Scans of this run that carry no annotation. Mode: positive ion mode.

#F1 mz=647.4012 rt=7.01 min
451.2990 25
450.2956 98
395.2362 19
394.2332 100
277.1907 8
265.1909 5
249.1229 9
221.1286 5
210.1122 17
205.1337 3
168.0652 3
154.0497 23

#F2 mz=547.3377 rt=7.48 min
335.2407 20
334.2371 100
236.1278 12
210.1122 20
198.1122 14
154.0496 11
95.0860 3
81.0705 4

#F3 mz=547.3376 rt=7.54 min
335.2405 22
334.2371 100
236.1277 12
210.1122 21
208.0958 3
198.1122 14
154.0497 10
81.0704 3

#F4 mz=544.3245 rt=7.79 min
544.3239 8
335.2190 8
317.2082 5
261.1460 6
250.1048 6
249.0928 3
248.0890 24
247.1301 13
233.0974 11
232.0941 100
220.0938 7
193.0344 18
190.0471 6
177.0355 3
176.0316 54
163.0237 4
154.0495 4

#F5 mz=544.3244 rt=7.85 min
544.3242 11
335.2191 6
317.2071 5
250.1040 4
249.0930 4
248.0889 24
247.1290 7
234.0731 4
233.0975 10
232.0941 100
220.0931 5
220.0576 4
208.1012 3
207.0988 25
193.0344 20
192.0260 3
190.0472 6
177.0354 3
176.0315 44
163.0241 5

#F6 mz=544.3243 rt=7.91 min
544.3225 12
335.2181 8
317.2093 4
250.1051 5
249.0920 5
248.0889 37
247.1304 7
234.0731 7
233.0977 10
232.0941 100
227.1281 5
220.0937 6
220.0578 6
208.1034 12
207.0990 70
193.0346 34
190.0473 12
176.0316 49
163.0242 11
151.0236 4
105.0704 4
95.0860 4

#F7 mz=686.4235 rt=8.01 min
390.1874 6
375.1964 4
374.1932 22
261.1459 6
249.0922 9
248.0890 100
220.0940 4
195.0990 8
184.0733 3
101.0712 10

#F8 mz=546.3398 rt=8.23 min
334.2373 6
319.2240 13
250.1043 4
249.0934 8
248.0889 45
234.0737 7
233.0975 5
232.0942 51
221.1147 5
220.0940 4
220.0575 11
208.1028 9
207.0989 100
193.0343 52
192.0267 6
190.0473 17
176.0316 27
163.0237 12
105.0007 7
97.1016 3

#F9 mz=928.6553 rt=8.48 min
303.1790 3
284.2661 16
283.2627 100
259.1535 7
216.1308 6
215.1275 55
197.1170 4
89.0602 5

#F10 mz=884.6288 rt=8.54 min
303.1799 3
284.2663 17
283.2628 100
259.1537 6
236.0890 4
216.1308 5
215.1275 51
197.1171 4
184.0731 5
133.0858 3
109.1015 3
95.0860 5
89.0602 5
86.0969 3
83.0860 3
81.0704 5
67.0550 3

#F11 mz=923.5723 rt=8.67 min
363.1774 6
362.1698 6
347.1795 3
346.1752 20
307.1898 5
307.1150 5
303.1702 5
261.1675 3
260.1640 24
235.1683 4
220.1773 13
219.1740 100
218.1618 8
217.1583 63
215.1429 4
193.1220 5
179.1064 15
163.1115 11
161.0958 11
73.0290 27

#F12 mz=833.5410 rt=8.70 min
592.2632 4
546.2601 4
499.2254 4
498.2223 15
486.2225 11
380.1813 11
220.1773 10
219.1740 82
217.1580 3
213.0907 17
184.0730 18
164.1149 10
163.1115 98
108.0527 7
107.0494 100

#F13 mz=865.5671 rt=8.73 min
612.3640 7
580.3375 13
553.3434 6
552.3429 16
468.2837 4
364.1855 9
346.1753 5
336.1910 16
292.1902 5
261.1672 10
260.1640 71
235.1688 5
220.1774 13
219.1741 100
218.1619 5
217.1584 40
207.1741 8
198.1123 10
193.1221 6
179.1065 17
163.1115 10
161.0958 12

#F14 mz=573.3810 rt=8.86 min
571.4200 6
101.0713 100
60.0452 7
59.0612 24

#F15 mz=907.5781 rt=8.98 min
363.1783 8
346.1755 6
307.1158 13
305.9803 6
260.1641 6
234.1611 4
232.1823 3
221.1533 3
220.1775 14
219.1741 100
217.1584 10
179.1065 8
163.1116 8
95.0860 3
81.0705 3

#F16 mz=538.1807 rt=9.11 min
359.0280 14
357.0682 9
356.0705 23
355.0693 74
301.0602 9
300.0618 24
299.0612 100
297.0831 4
287.0070 5
286.0098 11
285.0092 55
282.2776 15
281.2924 4
281.0506 11
226.0432 8
225.0423 41
224.0642 14
223.0633 94
149.0443 4
91.0578 32
73.0474 48
60.0815 6

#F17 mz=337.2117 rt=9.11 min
337.2118 13
282.1523 15
281.1492 100
240.1226 11

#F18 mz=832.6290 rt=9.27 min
631.4913 7
359.0279 52
355.0693 73
341.0170 5
339.2889 13
299.0612 40
285.0091 42
279.2318 4
225.0424 9
223.0633 14
199.1158 10
198.1122 100
184.0731 9
167.0554 11
153.0903 4
135.1166 4
109.1011 4
95.0860 8
91.0579 35
83.0860 4
81.0705 8
73.0474 26

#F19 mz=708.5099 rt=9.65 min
608.3941 12
607.3899 21
553.3330 5
552.3311 32
551.3278 76
497.2715 4
496.2686 38
495.2653 100
440.2035 3
439.2031 11

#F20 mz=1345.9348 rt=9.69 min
685.4337 84
665.4589 6
664.4553 15
663.4523 10
610.3998 3
609.3961 21
608.3931 62
607.3897 53
554.3370 4
553.3338 28
552.3306 100
551.3275 100
497.2711 17
496.2681 70
495.2649 90
440.2057 6
439.2021 9

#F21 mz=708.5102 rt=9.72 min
608.3923 9
607.3907 23
553.3345 4
552.3309 33
551.3278 74
497.2702 5
496.2685 37
495.2650 100
440.2061 4
439.2026 12
184.0730 4

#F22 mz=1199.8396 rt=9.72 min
686.4377 15
685.4342 39
539.3959 4
538.3974 26
537.3940 100

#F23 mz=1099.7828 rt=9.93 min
569.3834 5
554.3923 7
553.3893 26
314.1834 13
313.1803 100
263.1981 4

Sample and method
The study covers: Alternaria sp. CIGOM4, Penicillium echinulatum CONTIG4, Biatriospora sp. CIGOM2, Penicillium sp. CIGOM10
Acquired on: Q Exactive Plus
This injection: extract: methanol-chloroform 1:1, defatted with hexane; material: fungal solid rice culture extract
Dataset: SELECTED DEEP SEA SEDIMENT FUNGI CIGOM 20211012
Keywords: marine fungi, deep-sea sediments, metabolomics
